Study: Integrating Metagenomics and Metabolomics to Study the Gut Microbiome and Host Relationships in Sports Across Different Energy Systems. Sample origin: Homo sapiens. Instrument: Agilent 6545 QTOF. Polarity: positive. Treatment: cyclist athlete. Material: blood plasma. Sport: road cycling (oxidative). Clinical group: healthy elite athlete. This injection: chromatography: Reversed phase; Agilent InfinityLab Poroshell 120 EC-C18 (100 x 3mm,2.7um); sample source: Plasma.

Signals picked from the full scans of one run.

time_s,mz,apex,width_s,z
827,205.122,1.2e3,6,-
827,235.205,1.2e3,10,-
827,245.227,1.2e3,5,-
828,386.232,4.9e3,5,-
828,866.499,1.5e3,12,-
828,333.301,1.5e3,6,-
828,177.128,1.2e3,6,-
829,514.377,3.4e3,6,2
829,121.040,1.9e3,28,-
829,102.955,1.7e3,18,-
829,725.534,1.3e3,16,-
830,797.588,2.5e3,27,-
830,449.363,1.9e3,20,-
830,718.580,1.8e3,11,-
830,112.099,1.5e3,21,-
830,735.564,1.4e3,10,-
831,281.248,6.6e3,22,1
831,769.558,2.5e3,25,-
831,489.354,1.7e3,27,-
831,816.640,1.6e3,29,-
831,125.000,1.3e3,8,-
831,856.584,1.3e3,23,-
832,905.482,4.8e3,45,-
832,794.525,2.4e3,13,-
832,74.938,1.9e3,10,-
832,604.442,1.6e3,32,-
832,599.466,1.5e3,19,-
832,812.557,1.4e3,9,-
833,456.405,7.3e3,4,-
833,300.290,6.6e3,5,-
833,253.253,2.3e3,33,-
833,799.540,1.7e3,22,-
833,207.175,1.4e3,12,-
833,878.472,1.3e3,15,-
833,802.535,1.2e3,24,-
834,523.246,3.2e3,5,-
834,717.556,2.9e3,36,-
834,271.319,1.9e3,54,-
834,189.113,1.7e3,5,-
834,299.258,1.6e3,21,-
